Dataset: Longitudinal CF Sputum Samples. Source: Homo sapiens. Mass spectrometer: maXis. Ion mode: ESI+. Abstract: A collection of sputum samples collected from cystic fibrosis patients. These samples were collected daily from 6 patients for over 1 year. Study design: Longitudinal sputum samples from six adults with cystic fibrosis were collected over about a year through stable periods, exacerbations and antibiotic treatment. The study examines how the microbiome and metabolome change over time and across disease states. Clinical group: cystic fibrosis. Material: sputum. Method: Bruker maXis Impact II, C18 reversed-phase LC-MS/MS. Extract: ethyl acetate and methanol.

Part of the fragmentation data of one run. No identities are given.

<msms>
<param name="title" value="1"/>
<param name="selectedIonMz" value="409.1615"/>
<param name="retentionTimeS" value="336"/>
<mz_array>157.0185 172.0385 190.0485 193.0606 298.0184 316.8884 326.8827 335.1369 353.1441 409.1602</mz_array>
<intensity_array>0.08 0.45 1.00 0.08 0.11 0.09 0.11 0.23 0.15 0.31</intensity_array>
</msms>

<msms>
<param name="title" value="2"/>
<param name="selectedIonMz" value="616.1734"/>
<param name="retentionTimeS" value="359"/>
<mz_array>154.1568 244.0919 283.1333 289.7704 312.1626 424.1154 557.1631 558.1606 614.1795 616.1746</mz_array>
<intensity_array>0.11 0.10 0.09 0.09 0.11 0.09 0.58 0.18 0.21 1.00</intensity_array>
</msms>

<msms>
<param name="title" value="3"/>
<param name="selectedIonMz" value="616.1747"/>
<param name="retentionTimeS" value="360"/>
<mz_array>216.9525 389.2098 437.1855 438.1986 459.5293 557.1620 558.1586 558.2324 574.2514 616.1785</mz_array>
<intensity_array>0.09 0.07 0.08 0.10 0.08 0.49 0.13 0.07 0.08 1.00</intensity_array>
</msms>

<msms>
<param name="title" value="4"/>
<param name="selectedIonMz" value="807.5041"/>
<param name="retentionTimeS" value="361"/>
<mz_array>184.0775 185.0764 229.1560 393.3240 420.0793 437.1911 438.1955 439.2313 495.6945 775.8082</mz_array>
<intensity_array>0.20 0.08 0.08 0.08 0.07 1.00 0.25 0.08 0.07 0.08</intensity_array>
</msms>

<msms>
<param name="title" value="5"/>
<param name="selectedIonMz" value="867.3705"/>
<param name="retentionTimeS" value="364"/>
<mz_array>453.1678 454.1719 455.1683</mz_array>
<intensity_array>1.00 0.23 0.14</intensity_array>
</msms>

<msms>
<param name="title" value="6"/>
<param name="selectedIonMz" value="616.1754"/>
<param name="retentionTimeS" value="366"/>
<mz_array>129.1009 136.0751 309.1182 473.8358 543.1279 555.1622 557.1619 558.1626 614.1779 616.1768</mz_array>
<intensity_array>0.05 0.03 0.03 0.03 0.03 0.07 0.26 0.12 0.08 1.00</intensity_array>
</msms>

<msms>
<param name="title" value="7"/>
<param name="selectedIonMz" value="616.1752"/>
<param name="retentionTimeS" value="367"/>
<mz_array>185.1611 215.1531 341.3049 498.1494 555.1634 557.1634 558.1707 559.1681 614.1895 616.1768</mz_array>
<intensity_array>0.02 0.02 0.02 0.03 0.03 0.34 0.12 0.04 0.05 1.00</intensity_array>
</msms>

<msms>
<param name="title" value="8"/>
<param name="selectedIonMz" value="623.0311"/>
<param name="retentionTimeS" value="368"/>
<mz_array>335.8832 393.9738 413.9701 415.9774 437.1919 477.9802 540.0124 558.0267 618.9225 623.0293</mz_array>
<intensity_array>0.12 0.11 0.15 0.11 0.12 0.22 0.57 0.19 0.12 1.00</intensity_array>
</msms>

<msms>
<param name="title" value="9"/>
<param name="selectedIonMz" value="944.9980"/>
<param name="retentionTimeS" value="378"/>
<mz_array>136.0745 138.0537 168.0731 203.1488 242.1395 326.2167 652.0428 824.7107 846.4554 944.9962</mz_array>
<intensity_array>0.26 0.24 0.26 0.24 0.29 0.25 0.23 0.25 0.31 1.00</intensity_array>
</msms>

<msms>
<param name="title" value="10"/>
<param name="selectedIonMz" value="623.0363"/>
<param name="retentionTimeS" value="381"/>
<mz_array>103.0044 131.0863 143.0903 334.1495 361.2765 475.9995 478.0009 539.9992 558.0113 623.0417</mz_array>
<intensity_array>0.17 0.15 0.18 0.21 0.34 0.21 0.24 1.00 0.38 0.87</intensity_array>
</msms>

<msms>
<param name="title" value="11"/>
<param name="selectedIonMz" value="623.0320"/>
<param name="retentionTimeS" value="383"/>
<mz_array>189.1640 295.1891 413.9736 475.9866 477.9912 540.0011 541.0126 548.2650 558.0129 623.0378</mz_array>
<intensity_array>0.21 0.19 0.43 0.34 0.45 1.00 0.29 0.18 0.34 0.99</intensity_array>
</msms>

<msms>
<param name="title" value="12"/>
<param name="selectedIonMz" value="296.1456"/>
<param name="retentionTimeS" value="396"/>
<mz_array>124.9995 184.0748 196.9286 214.9366 237.9896 240.1009 256.0016 262.9239 270.9709 274.0142</mz_array>
<intensity_array>0.11 0.17 0.14 0.24 0.19 0.16 1.00 0.08 0.14 0.15</intensity_array>
</msms>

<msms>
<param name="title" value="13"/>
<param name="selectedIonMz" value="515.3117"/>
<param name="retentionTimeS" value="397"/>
<mz_array>146.9827 164.9884 184.0735 239.2396 313.2703 327.2843 459.2467 460.2499 499.2999 515.3051</mz_array>
<intensity_array>0.55 0.09 0.12 0.11 0.54 0.11 1.00 0.19 0.12 0.12</intensity_array>
</msms>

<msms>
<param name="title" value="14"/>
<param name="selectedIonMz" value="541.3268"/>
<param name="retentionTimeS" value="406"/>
<mz_array>104.1051 146.9815 187.1048 339.2864 340.2936 361.2644 485.2626 486.2745 522.5204 541.3243</mz_array>
<intensity_array>0.12 0.60 0.06 0.37 0.12 0.09 1.00 0.10 0.06 0.19</intensity_array>
</msms>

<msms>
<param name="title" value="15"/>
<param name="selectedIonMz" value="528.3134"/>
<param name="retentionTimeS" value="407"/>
<mz_array>104.1094 155.0100 184.0713 185.0743 186.0813 341.3063 342.3056 343.3132 354.2989 389.3003</mz_array>
<intensity_array>0.10 0.35 0.16 0.11 0.21 1.00 0.15 0.12 0.09 0.15</intensity_array>
</msms>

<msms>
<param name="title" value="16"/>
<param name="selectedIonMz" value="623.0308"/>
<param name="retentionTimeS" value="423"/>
<mz_array>206.9837 331.9541 351.9691 413.9820 415.9632 455.9777 476.0100 477.9871 540.0056 623.0252</mz_array>
<intensity_array>0.20 0.16 0.17 0.27 0.15 0.23 0.19 0.56 0.67 1.00</intensity_array>
</msms>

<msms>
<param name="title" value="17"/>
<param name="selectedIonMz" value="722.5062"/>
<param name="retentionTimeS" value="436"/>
<mz_array>133.0868 184.0739 185.0782 291.2337 323.1951 542.4944 543.4955 666.4803 720.5834 722.4977</mz_array>
<intensity_array>0.08 1.00 0.05 0.12 0.05 0.07 0.05 0.11 0.04 0.10</intensity_array>
</msms>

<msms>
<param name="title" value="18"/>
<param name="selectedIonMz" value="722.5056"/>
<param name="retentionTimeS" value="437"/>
<mz_array>177.1118 184.0724 185.0752 207.1385 211.1359 212.1314 247.2023 291.2303 542.4896 722.5081</mz_array>
<intensity_array>0.08 1.00 0.11 0.05 0.04 0.04 0.04 0.11 0.05 0.05</intensity_array>
</msms>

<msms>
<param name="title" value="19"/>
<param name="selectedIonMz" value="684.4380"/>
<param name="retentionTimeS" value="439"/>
<mz_array>155.0080 272.1201 365.1161 381.2004 408.1866 413.3456 415.4122 425.3306 503.9623 684.4340</mz_array>
<intensity_array>0.12 0.14 0.15 0.13 0.13 0.12 0.14 0.20 0.17 1.00</intensity_array>
</msms>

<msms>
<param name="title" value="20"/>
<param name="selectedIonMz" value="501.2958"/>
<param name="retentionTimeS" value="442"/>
<mz_array>135.1165 164.0065 165.0933 313.2719 319.1563 341.3011 361.2717 372.2384 443.2451 461.2607</mz_array>
<intensity_array>0.07 0.08 0.08 0.09 0.07 0.15 0.07 0.07 0.15 1.00</intensity_array>
</msms>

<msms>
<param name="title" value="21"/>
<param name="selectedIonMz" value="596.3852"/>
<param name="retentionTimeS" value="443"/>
<mz_array>119.0842 155.1573 246.1055 271.1514 310.3177 314.0923 433.7932 495.2619 575.0576 596.3842</mz_array>
<intensity_array>0.08 0.09 0.09 0.09 0.09 0.10 0.10 0.11 0.09 1.00</intensity_array>
</msms>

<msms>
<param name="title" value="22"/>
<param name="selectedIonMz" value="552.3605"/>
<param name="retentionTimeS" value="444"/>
<mz_array>184.0739 185.0755 506.3582 550.3800 552.3558</mz_array>
<intensity_array>1.00 0.08 0.07 0.11 0.20</intensity_array>
</msms>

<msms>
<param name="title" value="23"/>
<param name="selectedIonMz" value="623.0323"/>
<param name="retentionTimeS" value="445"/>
<mz_array>184.0737 264.2692 283.0188 355.2834 477.9932 506.3671 539.9980 558.0103 559.0209 623.0316</mz_array>
<intensity_array>0.49 0.32 0.18 0.20 0.46 0.20 0.59 0.22 0.22 1.00</intensity_array>
</msms>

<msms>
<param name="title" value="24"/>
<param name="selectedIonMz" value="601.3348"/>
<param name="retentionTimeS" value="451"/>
<mz_array>109.1027 123.1197 155.0121 184.0751 264.2672 267.2699 335.0726 341.3045 342.3075 343.3120</mz_array>
<intensity_array>0.09 0.11 0.26 0.39 0.15 0.16 0.12 1.00 0.23 0.13</intensity_array>
</msms>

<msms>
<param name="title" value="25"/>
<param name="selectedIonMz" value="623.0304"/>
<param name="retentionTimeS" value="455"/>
<mz_array>184.0683 264.2702 283.0205 341.3127 393.9686 461.2694 540.0102 558.0185 605.3013 623.0309</mz_array>
<intensity_array>0.32 0.27 0.21 0.30 0.21 0.24 1.00 0.40 0.34 0.97</intensity_array>
</msms>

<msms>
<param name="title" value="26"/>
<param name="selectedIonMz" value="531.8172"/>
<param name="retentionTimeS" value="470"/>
<mz_array>126.0574 138.0550 168.0636 204.0863 264.2679 265.2770 282.2800 450.7943 520.5057 529.3742</mz_array>
<intensity_array>0.15 0.27 0.26 0.37 1.00 0.17 0.14 0.30 0.25 0.17</intensity_array>
</msms>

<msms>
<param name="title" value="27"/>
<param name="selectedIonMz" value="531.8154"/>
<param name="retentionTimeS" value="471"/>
<mz_array>138.0553 144.0636 168.0665 252.2679 264.2700 282.2715 283.2871 450.7920 473.2379 529.3688</mz_array>
<intensity_array>0.30 0.12 0.20 0.12 1.00 0.13 0.13 0.22 0.12 0.23</intensity_array>
</msms>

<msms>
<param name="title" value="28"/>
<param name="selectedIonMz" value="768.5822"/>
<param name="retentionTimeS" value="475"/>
<mz_array>141.1307 184.0740 185.0793 186.0779 264.2708 337.2785 563.5406 564.5306 709.5159 768.5731</mz_array>
<intensity_array>0.05 1.00 0.11 0.05 0.09 0.05 0.07 0.05 0.13 0.09</intensity_array>
</msms>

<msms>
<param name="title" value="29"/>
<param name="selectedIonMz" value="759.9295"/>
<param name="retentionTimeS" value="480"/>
<mz_array>184.0734 186.0745 204.0850 256.0788 274.0927 292.0991 366.1395 481.3894 520.5123 756.5482</mz_array>
<intensity_array>1.00 0.16 0.44 0.13 0.81 0.18 0.36 0.12 0.23 0.17</intensity_array>
</msms>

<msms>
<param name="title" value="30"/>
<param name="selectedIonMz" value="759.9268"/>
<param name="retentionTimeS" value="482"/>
<mz_array>168.0658 179.0338 184.0723 204.0849 264.2712 274.0905 366.1460 367.1394 520.5129 756.5662</mz_array>
<intensity_array>0.13 0.14 1.00 0.33 0.17 0.51 0.30 0.17 0.16 0.15</intensity_array>
</msms>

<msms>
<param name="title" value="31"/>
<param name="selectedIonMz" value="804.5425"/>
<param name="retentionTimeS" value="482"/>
<mz_array>86.0958 184.0723 219.1084 393.3871 478.2029 537.2780 554.8298 621.4724 635.3517 745.4747</mz_array>
<intensity_array>0.06 1.00 0.07 0.08 0.06 0.16 0.07 0.11 0.06 0.08</intensity_array>
</msms>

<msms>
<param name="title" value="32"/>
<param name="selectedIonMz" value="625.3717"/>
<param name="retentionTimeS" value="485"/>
<mz_array>138.0531 168.0647 264.2680 265.2747 439.3384 456.2109 520.5108 545.3949 622.0310 623.0320</mz_array>
<intensity_array>0.08 0.18 0.30 0.08 0.08 0.06 0.07 0.07 1.00 0.13</intensity_array>
</msms>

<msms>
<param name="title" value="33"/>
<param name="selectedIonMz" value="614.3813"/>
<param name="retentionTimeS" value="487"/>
<mz_array>138.0551 168.0631 186.0769 204.0867 264.2690 265.2711 366.1380 502.5005 520.5073 521.5106</mz_array>
<intensity_array>0.93 0.43 0.31 0.52 1.00 0.22 0.17 0.21 0.53 0.21</intensity_array>
</msms>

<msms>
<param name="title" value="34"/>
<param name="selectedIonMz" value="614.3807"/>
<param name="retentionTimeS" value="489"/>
<mz_array>138.0547 168.0649 186.0755 204.0865 264.2688 265.2744 366.1381 502.4972 520.5081 521.5055</mz_array>
<intensity_array>1.00 0.58 0.34 0.72 0.85 0.21 0.29 0.14 0.49 0.13</intensity_array>
</msms>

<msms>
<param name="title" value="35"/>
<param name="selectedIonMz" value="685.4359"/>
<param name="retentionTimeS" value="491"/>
<mz_array>184.0721 303.9261 341.2950 438.0635 479.8072 481.3123 504.2674 608.3900 615.3226 685.4354</mz_array>
<intensity_array>0.11 0.06 0.07 0.06 0.08 0.07 0.06 0.07 0.08 1.00</intensity_array>
</msms>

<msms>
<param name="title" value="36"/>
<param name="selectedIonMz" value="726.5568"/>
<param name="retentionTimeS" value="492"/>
<mz_array>146.9807 184.0738 337.2726 339.2842 542.4897 543.4987 666.4814 667.4842 668.4912 726.5594</mz_array>
<intensity_array>0.24 0.86 0.68 0.20 0.73 0.13 1.00 0.44 0.10 0.27</intensity_array>
</msms>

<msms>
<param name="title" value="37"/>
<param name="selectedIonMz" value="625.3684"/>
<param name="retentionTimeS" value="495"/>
<mz_array>204.0893 264.2654 265.2700 268.9805 502.5051 540.0096 616.3577 617.3731 622.0259 623.0226</mz_array>
<intensity_array>0.11 0.32 0.12 0.06 0.09 0.06 0.12 0.06 1.00 0.16</intensity_array>
</msms>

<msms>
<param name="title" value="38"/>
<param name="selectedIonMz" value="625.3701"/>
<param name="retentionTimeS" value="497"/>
<mz_array>138.0564 264.2657 265.2678 281.1212 366.1443 497.7409 616.3616 616.8660 622.0263 623.0297</mz_array>
<intensity_array>0.15 0.35 0.09 0.07 0.16 0.11 0.11 0.11 1.00 0.36</intensity_array>
</msms>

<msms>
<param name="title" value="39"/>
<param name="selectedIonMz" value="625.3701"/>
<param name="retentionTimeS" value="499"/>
<mz_array>168.0629 184.0735 264.2661 265.2688 503.4970 616.3661 616.8683 622.0314 623.0285 623.3223</mz_array>
<intensity_array>0.15 0.10 0.79 0.09 0.11 0.36 0.13 1.00 0.34 0.08</intensity_array>
</msms>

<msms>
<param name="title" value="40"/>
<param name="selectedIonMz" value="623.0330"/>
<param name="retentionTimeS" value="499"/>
<mz_array>184.0699 229.1462 264.2675 265.2670 282.2811 477.9984 539.2543 540.0104 558.0204 623.0237</mz_array>
<intensity_array>0.16 0.13 1.00 0.16 0.26 0.13 0.15 0.53 0.15 0.77</intensity_array>
</msms>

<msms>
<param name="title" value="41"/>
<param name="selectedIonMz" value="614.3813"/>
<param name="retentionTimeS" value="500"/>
<mz_array>138.0548 168.0651 186.0766 204.0858 264.2677 265.2708 366.1386 502.4986 520.5078 521.5109</mz_array>
<intensity_array>0.92 0.50 0.22 0.45 1.00 0.19 0.28 0.14 0.65 0.20</intensity_array>
</msms>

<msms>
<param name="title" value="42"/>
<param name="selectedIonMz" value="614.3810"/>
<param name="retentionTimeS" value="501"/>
<mz_array>138.0548 168.0650 186.0762 204.0861 264.2688 265.2719 366.1377 502.4957 520.5072 521.5101</mz_array>
<intensity_array>0.92 0.51 0.26 0.46 1.00 0.17 0.26 0.20 0.56 0.21</intensity_array>
</msms>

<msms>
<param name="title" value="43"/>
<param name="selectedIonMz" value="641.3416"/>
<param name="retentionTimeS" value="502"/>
<mz_array>138.0518 168.0659 204.0871 252.2680 264.2700 366.1380 379.0272 420.0583 421.0703 520.5065</mz_array>
<intensity_array>0.36 0.42 0.17 0.16 0.56 0.30 0.30 1.00 0.16 0.26</intensity_array>
</msms>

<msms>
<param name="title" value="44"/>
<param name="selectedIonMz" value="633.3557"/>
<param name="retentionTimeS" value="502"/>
<mz_array>138.0512 168.0660 204.0840 245.0338 261.0243 405.0753 422.9396 471.3009 616.4625 633.3527</mz_array>
<intensity_array>0.12 0.17 0.09 0.10 0.13 0.09 0.11 0.12 0.11 1.00</intensity_array>
</msms>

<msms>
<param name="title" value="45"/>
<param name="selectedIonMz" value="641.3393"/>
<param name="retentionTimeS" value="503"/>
<mz_array>138.0568 168.0663 204.0905 264.2678 265.2715 276.0155 366.1371 420.0579 520.5020 521.5096</mz_array>
<intensity_array>0.28 0.19 0.28 0.60 0.31 0.25 1.00 0.88 0.27 0.25</intensity_array>
</msms>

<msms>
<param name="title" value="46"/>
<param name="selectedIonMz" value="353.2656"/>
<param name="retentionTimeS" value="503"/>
<mz_array>82.0639 124.9977 174.9976 184.0704 185.0700 237.1280 262.2554 264.2675 265.2687 324.3304</mz_array>
<intensity_array>0.08 0.40 0.08 1.00 0.16 0.08 0.11 0.93 0.10 0.07</intensity_array>
</msms>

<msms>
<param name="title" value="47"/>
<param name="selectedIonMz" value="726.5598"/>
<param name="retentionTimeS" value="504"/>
<mz_array>146.9818 184.0735 185.0763 337.2734 393.2961 542.4923 543.4938 666.4821 667.4863 726.5524</mz_array>
<intensity_array>0.19 1.00 0.16 0.36 0.20 0.72 0.31 0.58 0.25 0.14</intensity_array>
</msms>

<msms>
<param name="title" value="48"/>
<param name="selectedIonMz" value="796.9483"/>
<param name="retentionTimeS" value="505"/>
<mz_array>138.0531 168.0638 184.0734 204.0864 264.2627 366.1378 367.1402 520.5048 633.3468 794.6041</mz_array>
<intensity_array>0.11 0.32 0.47 0.41 0.08 1.00 0.23 0.23 0.15 0.19</intensity_array>
</msms>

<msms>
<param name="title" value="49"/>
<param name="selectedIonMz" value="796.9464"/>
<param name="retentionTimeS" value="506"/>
<mz_array>168.0647 184.0738 185.0738 204.0864 366.1368 367.1410 520.5056 655.5676 731.2756 794.5925</mz_array>
<intensity_array>0.21 0.62 0.10 0.33 1.00 0.16 0.28 0.09 0.12 0.16</intensity_array>
</msms>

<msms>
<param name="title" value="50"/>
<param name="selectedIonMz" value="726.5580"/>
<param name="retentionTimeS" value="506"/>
<mz_array>86.0980 146.9810 184.0740 337.2730 338.2733 542.4897 543.4921 664.4717 666.4852 667.4773</mz_array>
<intensity_array>0.12 0.19 1.00 0.38 0.12 0.75 0.31 0.11 0.62 0.30</intensity_array>
</msms>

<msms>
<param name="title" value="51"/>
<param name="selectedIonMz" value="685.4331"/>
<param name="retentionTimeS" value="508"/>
<mz_array>138.0545 184.0735 204.0885 252.2663 264.2659 282.2783 343.1949 552.3314 553.3257 685.4358</mz_array>
<intensity_array>0.07 0.15 0.05 0.05 0.09 0.06 0.05 0.05 0.04 1.00</intensity_array>
</msms>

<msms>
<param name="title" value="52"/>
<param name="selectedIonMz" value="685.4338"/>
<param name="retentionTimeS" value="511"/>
<mz_array>138.0549 139.0641 168.0658 184.0755 204.0846 252.2748 264.2720 496.2723 552.3260 685.4333</mz_array>
<intensity_array>0.11 0.12 0.17 0.24 0.14 0.13 0.26 0.10 0.12 1.00</intensity_array>
</msms>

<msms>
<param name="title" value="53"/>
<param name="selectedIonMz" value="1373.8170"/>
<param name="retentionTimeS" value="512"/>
<mz_array>366.1398 367.1334 494.2202 512.1964 513.1994 528.1993 657.2252 725.5612 844.6025 862.6183</mz_array>
<intensity_array>1.00 0.14 0.06 0.86 0.17 0.06 0.07 0.06 0.08 0.09</intensity_array>
</msms>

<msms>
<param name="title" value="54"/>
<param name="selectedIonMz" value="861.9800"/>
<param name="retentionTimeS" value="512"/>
<mz_array>184.0689 186.0769 204.0868 350.1413 366.1344 512.1975 520.5067 521.5079 844.6066 845.6069</mz_array>
<intensity_array>0.16 0.26 1.00 0.24 0.46 0.14 0.94 0.21 0.23 0.19</intensity_array>
</msms>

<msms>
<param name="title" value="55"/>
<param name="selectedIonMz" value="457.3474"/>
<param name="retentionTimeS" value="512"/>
<mz_array>113.0964 140.0676 214.9615 252.2618 255.0788 288.8667 292.2725 335.1649 370.9648 457.3510</mz_array>
<intensity_array>0.09 0.08 0.09 0.13 0.09 0.10 0.10 0.10 0.12 1.00</intensity_array>
</msms>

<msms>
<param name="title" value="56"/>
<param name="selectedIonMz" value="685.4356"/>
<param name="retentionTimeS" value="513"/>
<mz_array>138.0522 168.0608 184.0738 186.0761 264.2649 265.2783 282.2798 520.5024 553.3278 685.4351</mz_array>
<intensity_array>0.04 0.05 0.05 0.03 0.14 0.03 0.05 0.05 0.04 1.00</intensity_array>
</msms>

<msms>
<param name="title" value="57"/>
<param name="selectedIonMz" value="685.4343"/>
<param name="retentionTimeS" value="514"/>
<mz_array>138.0545 168.0668 184.0729 264.2690 266.2721 282.2697 325.2024 521.5052 609.3923 685.4334</mz_array>
<intensity_array>0.09 0.08 0.11 0.14 0.04 0.04 0.04 0.04 0.04 1.00</intensity_array>
</msms>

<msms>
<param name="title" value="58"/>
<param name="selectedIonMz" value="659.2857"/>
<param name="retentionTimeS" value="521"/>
<mz_array>93.0713 264.2751 285.2471 439.2188 446.2314 495.2552 520.5109 551.3193 607.3882 659.2856</mz_array>
<intensity_array>0.10 0.11 0.10 0.10 0.10 0.14 0.11 0.21 0.14 1.00</intensity_array>
</msms>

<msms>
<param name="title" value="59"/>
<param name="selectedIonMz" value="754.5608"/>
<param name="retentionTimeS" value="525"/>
<mz_array>146.9813 184.0737 337.2714 361.2731 363.2906 392.2957 549.4857 571.4649 613.5549 695.4572</mz_array>
<intensity_array>0.15 1.00 0.05 0.14 0.05 0.06 0.05 0.08 0.06 0.06</intensity_array>
</msms>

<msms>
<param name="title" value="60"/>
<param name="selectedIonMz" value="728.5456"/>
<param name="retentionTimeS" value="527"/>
<mz_array>146.9821 184.0727 337.2727 523.4711 542.4855 543.4890 544.5079 545.4523 666.4823 668.4924</mz_array>
<intensity_array>0.13 1.00 0.10 0.06 0.09 0.05 0.04 0.08 0.10 0.06</intensity_array>
</msms>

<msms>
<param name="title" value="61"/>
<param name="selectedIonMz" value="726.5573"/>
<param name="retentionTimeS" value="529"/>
<mz_array>146.9822 184.0730 337.2736 339.2906 542.4880 544.5026 545.4526 666.4839 667.4883 668.4969</mz_array>
<intensity_array>0.17 1.00 0.26 0.13 0.20 0.10 0.10 0.23 0.09 0.09</intensity_array>
</msms>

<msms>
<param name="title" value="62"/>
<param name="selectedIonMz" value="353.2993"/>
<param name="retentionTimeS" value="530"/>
<mz_array>125.0319 145.1035 163.1531 172.0844 184.0721 185.0759 186.0745 256.2740 264.2684 292.1597</mz_array>
<intensity_array>0.07 0.07 0.07 0.07 1.00 0.14 0.07 0.06 0.29 0.06</intensity_array>
</msms>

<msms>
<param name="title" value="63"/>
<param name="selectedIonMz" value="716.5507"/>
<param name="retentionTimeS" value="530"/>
<mz_array>184.0725 185.0793 706.5337 713.5485 716.5551</mz_array>
<intensity_array>1.00 0.03 0.03 0.03 0.03</intensity_array>
</msms>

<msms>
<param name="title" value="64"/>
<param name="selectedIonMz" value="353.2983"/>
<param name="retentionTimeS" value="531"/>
<mz_array>125.0016 145.1003 173.0177 184.0729 185.0768 205.0798 207.1361 252.9829 264.2722 351.1888</mz_array>
<intensity_array>0.09 0.07 0.07 1.00 0.11 0.08 0.06 0.07 0.25 0.07</intensity_array>
</msms>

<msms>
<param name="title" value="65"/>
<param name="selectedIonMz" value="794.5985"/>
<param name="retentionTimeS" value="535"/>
<mz_array>146.9815 184.0719 185.0813 589.5450 611.5273 735.5339 736.5321 792.5806 794.6008</mz_array>
<intensity_array>0.07 1.00 0.08 0.08 0.05 0.11 0.05 0.06 0.24</intensity_array>
</msms>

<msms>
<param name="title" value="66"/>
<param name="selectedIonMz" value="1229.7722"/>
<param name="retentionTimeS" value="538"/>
<mz_array>138.0593 168.0636 184.0769 204.0862 366.1373 367.1452 528.1979 540.5319 541.5346 728.5199</mz_array>
<intensity_array>0.06 0.06 0.05 0.14 1.00 0.18 0.09 0.12 0.05 0.05</intensity_array>
</msms>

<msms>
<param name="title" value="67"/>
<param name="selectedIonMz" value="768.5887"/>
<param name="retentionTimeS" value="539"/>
<mz_array>146.9818 184.0734 185.0788 709.5116 710.5139 766.5736 768.5859</mz_array>
<intensity_array>0.05 1.00 0.04 0.14 0.05 0.04 0.11</intensity_array>
</msms>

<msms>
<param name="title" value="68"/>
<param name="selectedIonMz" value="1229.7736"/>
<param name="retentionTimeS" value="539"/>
<mz_array>168.0609 366.1386 367.1424 368.1507 528.1857 540.5323 541.5551 729.5234 742.5714 830.5681</mz_array>
<intensity_array>0.04 1.00 0.10 0.05 0.07 0.14 0.03 0.04 0.04 0.05</intensity_array>
</msms>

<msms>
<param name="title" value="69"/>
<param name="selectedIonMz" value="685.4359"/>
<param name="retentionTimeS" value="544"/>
<mz_array>121.1066 184.0736 232.1241 256.2692 496.2643 497.2746 552.3358 553.3278 665.4554 685.4342</mz_array>
<intensity_array>0.01 0.25 0.01 0.01 0.01 0.01 0.03 0.02 0.02 1.00</intensity_array>
</msms>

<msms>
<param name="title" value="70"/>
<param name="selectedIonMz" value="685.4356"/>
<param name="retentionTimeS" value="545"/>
<mz_array>129.0659 163.0761 184.0724 210.0797 381.1259 497.2777 608.3976 610.3953 683.5974 685.4329</mz_array>
<intensity_array>0.02 0.01 0.29 0.01 0.02 0.02 0.03 0.02 0.02 1.00</intensity_array>
</msms>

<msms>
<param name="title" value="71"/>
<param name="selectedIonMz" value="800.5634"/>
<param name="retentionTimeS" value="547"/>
<mz_array>146.9807 184.0736 185.0746 599.5049 621.4845 745.4753 796.6201 797.6205 798.5375 798.6273</mz_array>
<intensity_array>0.08 1.00 0.09 0.04 0.16 0.18 0.05 0.05 0.05 0.05</intensity_array>
</msms>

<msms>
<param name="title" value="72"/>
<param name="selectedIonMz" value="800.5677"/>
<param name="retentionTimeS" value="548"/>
<mz_array>123.1183 184.0732 185.0760 407.2407 621.4772 656.5701 745.4765 796.6024 797.6203 798.5456</mz_array>
<intensity_array>0.04 1.00 0.09 0.04 0.09 0.04 0.16 0.06 0.06 0.04</intensity_array>
</msms>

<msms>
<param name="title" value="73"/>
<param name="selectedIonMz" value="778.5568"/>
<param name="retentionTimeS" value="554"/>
<mz_array>146.9819 184.0732 185.0772 575.5025 597.4838 598.4858 721.4778 722.4772</mz_array>
<intensity_array>0.09 1.00 0.04 0.05 0.13 0.05 0.12 0.03</intensity_array>
</msms>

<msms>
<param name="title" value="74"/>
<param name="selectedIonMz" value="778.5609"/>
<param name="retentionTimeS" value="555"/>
<mz_array>146.9821 184.0731 575.5013 597.4861 598.4875 721.4745 722.4789</mz_array>
<intensity_array>0.14 1.00 0.06 0.13 0.04 0.14 0.05</intensity_array>
</msms>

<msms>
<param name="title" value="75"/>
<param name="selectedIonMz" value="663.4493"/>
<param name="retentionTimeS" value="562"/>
<mz_array>142.0448 177.0841 184.0723 312.3036 439.2071 495.2677 496.2817 551.3308 552.3423 608.4053</mz_array>
<intensity_array>0.11 0.11 1.00 0.09 0.11 0.12 0.11 0.12 0.10 0.18</intensity_array>
</msms>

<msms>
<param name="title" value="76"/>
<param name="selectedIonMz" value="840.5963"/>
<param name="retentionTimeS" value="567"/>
<mz_array>184.0723 186.0791 294.1984 297.0049 781.5120 781.5684 782.5109 782.5544 785.5532 785.5894</mz_array>
<intensity_array>1.00 0.12 0.07 0.06 0.19 0.08 0.13 0.06 0.08 0.09</intensity_array>
</msms>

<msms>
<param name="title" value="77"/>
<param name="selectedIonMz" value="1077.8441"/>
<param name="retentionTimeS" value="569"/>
<mz_array>184.0687 703.5882 704.5679 704.6732 725.5539 726.5598 727.5701 733.5562 754.5262 780.5482</mz_array>
<intensity_array>0.08 0.10 0.11 0.11 1.00 0.40 0.11 0.09 0.08 0.14</intensity_array>
</msms>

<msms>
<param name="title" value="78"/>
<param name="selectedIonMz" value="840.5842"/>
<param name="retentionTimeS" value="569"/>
<mz_array>109.0996 159.1129 184.0720 185.0769 214.1571 780.5663 781.5164 782.5415 784.5837 840.5811</mz_array>
<intensity_array>0.08 0.07 1.00 0.09 0.07 0.07 0.17 0.09 0.08 0.20</intensity_array>
</msms>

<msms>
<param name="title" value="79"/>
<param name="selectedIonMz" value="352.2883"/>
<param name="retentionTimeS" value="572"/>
<mz_array>82.0659 125.0021 184.0732 185.0786 186.0784 196.1334 205.1914 256.2581 264.2679 265.2728</mz_array>
<intensity_array>0.07 0.10 1.00 0.11 0.04 0.03 0.03 0.07 0.80 0.15</intensity_array>
</msms>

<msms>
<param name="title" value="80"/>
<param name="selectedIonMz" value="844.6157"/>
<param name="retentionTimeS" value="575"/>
<mz_array>146.9796 184.0723 251.1902 721.4791 780.5317 781.5233 782.5048 784.5618 786.5440 842.5925</mz_array>
<intensity_array>0.12 1.00 0.09 0.15 0.10 0.09 0.12 0.12 0.31 0.10</intensity_array>
</msms>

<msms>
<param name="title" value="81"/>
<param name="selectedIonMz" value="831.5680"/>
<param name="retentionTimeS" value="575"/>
<mz_array>146.9836 184.0737 185.0791 302.3026 359.0251 647.4956 648.5001 773.5173 828.5500 831.5604</mz_array>
<intensity_array>0.05 1.00 0.06 0.05 0.04 0.15 0.06 0.05 0.04 0.12</intensity_array>
</msms>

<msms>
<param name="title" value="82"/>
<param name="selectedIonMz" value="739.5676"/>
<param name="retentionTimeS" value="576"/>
<mz_array>184.0731 599.4976 600.5074 601.5118 667.4774 683.4927 721.4776 725.5573 726.5687 739.5688</mz_array>
<intensity_array>1.00 0.42 0.10 0.13 0.09 0.20 0.10 0.31 0.13 0.10</intensity_array>
</msms>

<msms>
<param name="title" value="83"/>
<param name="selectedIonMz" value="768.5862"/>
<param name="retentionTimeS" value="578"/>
<mz_array>146.9826 184.0730 185.0778 563.5373 625.5184 709.5124 710.5172 766.5715 768.5887</mz_array>
<intensity_array>0.03 1.00 0.04 0.05 0.04 0.10 0.05 0.06 0.11</intensity_array>
</msms>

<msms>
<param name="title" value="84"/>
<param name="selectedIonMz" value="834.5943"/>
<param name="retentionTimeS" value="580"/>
<mz_array>184.0723 236.2377 264.2679 474.4651 475.4701 492.4760 493.4760 816.5816 817.5899 834.6036</mz_array>
<intensity_array>0.58 0.79 0.46 0.20 0.08 1.00 0.39 0.19 0.15 0.16</intensity_array>
</msms>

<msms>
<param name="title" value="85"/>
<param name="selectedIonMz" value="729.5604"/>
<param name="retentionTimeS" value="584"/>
<mz_array>146.9830 184.0728 185.0765 337.2739 542.4905 543.4911 544.4951 666.4813 667.4861 726.5572</mz_array>
<intensity_array>0.09 1.00 0.07 0.05 0.12 0.17 0.04 0.06 0.13 0.06</intensity_array>
</msms>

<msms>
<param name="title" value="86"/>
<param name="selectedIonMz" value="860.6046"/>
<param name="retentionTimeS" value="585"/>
<mz_array>184.0717 262.2509 263.2552 280.2600 500.4782 501.4831 518.4906 519.5010 520.4874 842.5885</mz_array>
<intensity_array>0.31 0.94 0.18 0.13 0.18 0.11 1.00 0.35 0.16 0.38</intensity_array>
</msms>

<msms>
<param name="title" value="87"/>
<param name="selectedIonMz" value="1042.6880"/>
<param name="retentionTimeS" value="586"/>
<mz_array>184.0713 282.2745 300.2863 318.2986 538.5134 556.5319 557.3600 557.5412 558.5451 806.5557</mz_array>
<intensity_array>0.07 0.07 0.07 0.07 0.09 1.00 0.08 0.30 0.11 0.07</intensity_array>
</msms>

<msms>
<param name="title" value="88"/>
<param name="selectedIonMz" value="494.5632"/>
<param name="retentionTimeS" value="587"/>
<mz_array>191.0656 219.1334 250.0638 305.1473 362.1967 363.1911 418.2551 432.2591 476.4237 494.5662</mz_array>
<intensity_array>0.04 0.04 0.05 0.05 0.14 0.11 0.05 0.04 0.07 1.00</intensity_array>
</msms>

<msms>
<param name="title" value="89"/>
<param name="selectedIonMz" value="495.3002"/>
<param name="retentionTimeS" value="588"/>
<mz_array>84.0849 89.0698 184.0725 212.2344 307.1306 308.1401 356.1786 361.2018 363.1919 495.2983</mz_array>
<intensity_array>0.02 0.03 0.02 0.01 0.02 0.02 0.01 0.01 0.01 1.00</intensity_array>
</msms>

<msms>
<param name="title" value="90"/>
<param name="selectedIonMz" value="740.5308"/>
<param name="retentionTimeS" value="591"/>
<mz_array>146.9816 184.0739 542.4945 597.4838 599.5029 601.5167 602.5233 666.4893 683.4976 725.5543</mz_array>
<intensity_array>0.20 1.00 0.10 0.05 0.13 0.40 0.08 0.06 0.16 0.06</intensity_array>
</msms>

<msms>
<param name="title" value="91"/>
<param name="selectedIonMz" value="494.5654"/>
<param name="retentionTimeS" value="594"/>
<mz_array>99.0447 135.1167 155.0182 157.0827 256.2913 270.3167 307.1129 494.5627</mz_array>
<intensity_array>0.04 0.06 0.06 0.07 0.05 0.05 0.05 1.00</intensity_array>
</msms>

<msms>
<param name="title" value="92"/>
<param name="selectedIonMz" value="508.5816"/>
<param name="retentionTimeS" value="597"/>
<mz_array>97.1000 147.1176 173.1268 321.1273 330.2099 377.1840 378.1783 433.2553 506.5663 508.5834</mz_array>
<intensity_array>0.08 0.09 0.08 0.10 0.07 0.54 0.07 0.09 0.13 1.00</intensity_array>
</msms>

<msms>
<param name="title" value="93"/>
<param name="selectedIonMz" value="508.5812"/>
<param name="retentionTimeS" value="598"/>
<mz_array>107.0486 115.0424 125.0230 134.9992 256.2935 375.2561 408.8187 487.8007 506.5669 508.5794</mz_array>
<intensity_array>0.06 0.05 0.09 0.09 0.09 0.05 0.07 0.05 0.12 1.00</intensity_array>
</msms>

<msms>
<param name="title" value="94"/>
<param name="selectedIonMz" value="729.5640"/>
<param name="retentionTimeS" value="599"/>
<mz_array>184.0734 337.2739 339.2899 362.2754 542.4929 543.4961 666.4830 667.4861 726.5546 727.5734</mz_array>
<intensity_array>1.00 0.13 0.09 0.10 0.11 0.11 0.07 0.15 0.09 0.04</intensity_array>
</msms>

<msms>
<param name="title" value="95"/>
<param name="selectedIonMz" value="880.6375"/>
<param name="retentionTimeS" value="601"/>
<mz_array>233.1496 282.2831 300.2952 318.2996 520.5209 521.5233 538.5163 539.5219 556.5301 557.5297</mz_array>
<intensity_array>0.07 0.08 0.12 0.09 0.16 0.08 0.47 0.20 1.00 0.13</intensity_array>
</msms>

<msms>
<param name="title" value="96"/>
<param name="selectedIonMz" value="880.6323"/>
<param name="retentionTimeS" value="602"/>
<mz_array>140.1113 184.0706 282.2797 311.2640 331.2645 538.5150 539.5107 556.5279 557.5248 823.5129</mz_array>
<intensity_array>0.06 0.08 0.10 0.06 0.07 0.34 0.10 1.00 0.22 0.06</intensity_array>
</msms>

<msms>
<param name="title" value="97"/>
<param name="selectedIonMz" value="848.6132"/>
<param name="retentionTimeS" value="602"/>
<mz_array>184.0732 250.2528 264.2686 488.4794 506.4913 507.4956 508.5029 780.5665 808.0120 831.6024</mz_array>
<intensity_array>0.45 0.56 0.18 0.09 1.00 0.30 0.09 0.11 0.12 0.13</intensity_array>
</msms>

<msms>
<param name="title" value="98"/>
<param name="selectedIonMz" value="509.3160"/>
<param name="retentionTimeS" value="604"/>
<mz_array>191.0182 256.2547 256.2966 283.2636 321.1155 337.3217 377.2183 506.5572 507.5758 509.3165</mz_array>
<intensity_array>0.08 0.08 0.15 0.18 0.08 0.08 0.15 0.17 0.10 1.00</intensity_array>
</msms>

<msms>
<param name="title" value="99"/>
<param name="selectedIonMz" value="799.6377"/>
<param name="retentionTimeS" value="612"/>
<mz_array>164.0047 184.0738 185.0753 186.0760 385.2713 796.6084 797.6066 799.6458</mz_array>
<intensity_array>0.04 1.00 0.14 0.06 0.03 0.09 0.08 0.03</intensity_array>
</msms>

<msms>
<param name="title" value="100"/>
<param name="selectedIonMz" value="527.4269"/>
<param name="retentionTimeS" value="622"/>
<mz_array>153.1364 209.0882 221.1593 252.0898 283.2588 353.1388 387.3124 509.3954 525.4266 527.4234</mz_array>
<intensity_array>0.05 0.07 0.06 0.06 0.07 0.06 0.10 0.05 0.15 1.00</intensity_array>
</msms>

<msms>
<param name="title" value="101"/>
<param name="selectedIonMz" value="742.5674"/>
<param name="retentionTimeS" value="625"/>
<mz_array>184.0731 601.5178 602.5260 603.5374 683.4937 703.4667 740.5624 742.5670</mz_array>
<intensity_array>1.00 0.08 0.05 0.04 0.03 0.04 0.37 0.09</intensity_array>
</msms>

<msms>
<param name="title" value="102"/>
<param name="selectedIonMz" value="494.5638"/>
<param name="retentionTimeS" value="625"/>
<mz_array>205.0863 253.0410 295.1440 309.1057 327.1461 335.1942 363.1615 365.1698 435.1978 494.5646</mz_array>
<intensity_array>0.04 0.05 0.04 0.08 0.04 0.04 0.03 0.07 0.05 1.00</intensity_array>
</msms>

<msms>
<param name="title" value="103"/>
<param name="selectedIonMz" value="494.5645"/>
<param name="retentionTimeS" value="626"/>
<mz_array>109.0626 116.0523 177.0946 184.0685 265.0895 267.1546 270.3153 309.1126 491.3200 494.5655</mz_array>
<intensity_array>0.05 0.05 0.04 0.05 0.05 0.05 0.08 0.11 0.05 1.00</intensity_array>
</msms>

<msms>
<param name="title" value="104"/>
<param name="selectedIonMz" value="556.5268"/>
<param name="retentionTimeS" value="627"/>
<mz_array>181.0854 195.1011 207.1329 225.0451 264.2657 282.2805 363.1720 542.4158 553.4570 554.8611</mz_array>
<intensity_array>0.80 0.90 0.80 0.98 0.78 0.73 1.00 0.73 0.92 0.70</intensity_array>
</msms>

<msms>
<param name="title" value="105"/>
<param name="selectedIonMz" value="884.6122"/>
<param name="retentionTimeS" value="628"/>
<mz_array>184.0732 461.3766 497.3090 626.5820 700.5421 818.6313 820.5251 881.2800 884.6086</mz_array>
<intensity_array>0.02 0.02 0.03 0.04 0.03 0.02 0.06 0.03 1.00</intensity_array>
</msms>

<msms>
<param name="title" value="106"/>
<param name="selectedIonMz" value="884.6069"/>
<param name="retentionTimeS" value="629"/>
<mz_array>178.1074 184.0741 191.1265 363.2820 452.2426 659.4233 816.5745 832.6124 881.6959 884.6086</mz_array>
<intensity_array>0.01 0.04 0.02 0.02 0.01 0.02 0.03 0.02 0.02 1.00</intensity_array>
</msms>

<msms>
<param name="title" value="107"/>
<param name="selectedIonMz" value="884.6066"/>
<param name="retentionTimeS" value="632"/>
<mz_array>184.0712 305.1466 315.2703 365.1035 457.3445 467.2599 520.5009 529.3622 817.6650 884.6050</mz_array>
<intensity_array>0.02 0.01 0.01 0.01 0.01 0.01 0.01 0.01 0.01 1.00</intensity_array>
</msms>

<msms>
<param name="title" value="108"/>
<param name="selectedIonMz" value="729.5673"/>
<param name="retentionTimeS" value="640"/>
<mz_array>184.0724 307.2990 337.2709 339.2851 543.4902 585.5269 587.5311 667.4855 726.5662 727.5515</mz_array>
<intensity_array>1.00 0.10 0.60 0.44 0.20 0.23 0.15 0.21 0.10 0.09</intensity_array>
</msms>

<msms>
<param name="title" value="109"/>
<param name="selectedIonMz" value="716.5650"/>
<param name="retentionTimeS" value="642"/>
<mz_array>184.0725 252.2692 264.2670 265.2672 282.2797 506.4913 518.4954 519.5007 536.5062 713.5442</mz_array>
<intensity_array>1.00 0.08 0.71 0.07 0.11 0.07 0.18 0.10 0.11 0.08</intensity_array>
</msms>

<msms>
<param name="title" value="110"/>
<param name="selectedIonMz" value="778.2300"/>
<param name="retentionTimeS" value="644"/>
<mz_array>184.0727 223.0598 297.0840 299.0606 355.0678 371.1011 372.1003 373.0971 445.1185 503.1114</mz_array>
<intensity_array>0.43 0.29 0.23 0.35 0.58 1.00 0.50 0.37 0.34 0.30</intensity_array>
</msms>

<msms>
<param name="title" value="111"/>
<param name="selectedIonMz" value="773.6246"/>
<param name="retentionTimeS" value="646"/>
<mz_array>120.9639 164.0089 184.0723 185.0768 299.0654 355.0666 361.2716 729.4836 730.4736 773.6302</mz_array>
<intensity_array>0.04 0.10 1.00 0.14 0.06 0.11 0.04 0.08 0.04 0.04</intensity_array>
</msms>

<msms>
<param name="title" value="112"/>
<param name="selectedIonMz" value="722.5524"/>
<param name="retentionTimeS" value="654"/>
<mz_array>184.0726 185.0780 203.1806 279.2665 361.2737 542.4933 666.4749 720.5493 722.5495</mz_array>
<intensity_array>0.56 0.05 0.03 0.02 0.04 0.02 0.02 0.03 1.00</intensity_array>
</msms>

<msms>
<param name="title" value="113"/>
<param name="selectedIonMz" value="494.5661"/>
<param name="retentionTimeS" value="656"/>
<mz_array>123.0397 165.0943 208.0999 251.0869 256.3031 295.0849 389.2457 436.1798 492.5606 494.5663</mz_array>
<intensity_array>0.05 0.04 0.12 0.04 0.09 0.03 0.04 0.04 0.06 1.00</intensity_array>
</msms>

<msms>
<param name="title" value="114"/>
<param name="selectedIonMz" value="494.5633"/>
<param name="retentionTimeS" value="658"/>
<mz_array>97.1007 165.0937 179.0768 208.0970 270.3273 305.1724 319.1827 323.1501 386.2123 494.5659</mz_array>
<intensity_array>0.04 0.04 0.03 0.13 0.03 0.04 0.04 0.04 0.04 1.00</intensity_array>
</msms>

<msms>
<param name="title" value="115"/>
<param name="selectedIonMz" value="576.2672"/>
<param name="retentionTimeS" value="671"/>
<mz_array>282.2881 479.1911 519.2063 520.2123 521.2036 535.2419 536.2431 537.2341 538.2426 573.4724</mz_array>
<intensity_array>0.12 0.12 0.24 0.21 0.21 1.00 0.14 0.43 0.15 0.14</intensity_array>
</msms>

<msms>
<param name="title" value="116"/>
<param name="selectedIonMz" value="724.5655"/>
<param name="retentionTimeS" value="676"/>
<mz_array>120.9660 146.9800 184.0742 185.0773 337.2745 361.2755 542.4983 585.5193 666.4794 724.5625</mz_array>
<intensity_array>0.12 0.17 0.85 0.12 0.26 0.11 0.17 0.11 0.17 1.00</intensity_array>
</msms>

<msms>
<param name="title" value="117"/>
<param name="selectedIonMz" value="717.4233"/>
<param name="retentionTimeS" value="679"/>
<mz_array>184.0730 185.0763 291.1414 364.1734 419.2306 441.2181 497.2776 498.2822 499.2807 717.4305</mz_array>
<intensity_array>1.00 0.08 0.07 0.08 0.06 0.07 0.81 0.28 0.09 0.21</intensity_array>
</msms>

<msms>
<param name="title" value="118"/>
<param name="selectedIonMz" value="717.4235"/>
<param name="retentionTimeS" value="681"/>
<mz_array>184.0724 185.0792 369.3501 476.3091 497.2785 498.2808 713.5578 714.5358 715.5328 717.4285</mz_array>
<intensity_array>1.00 0.06 0.06 0.04 0.49 0.10 0.04 0.06 0.10 0.10</intensity_array>
</msms>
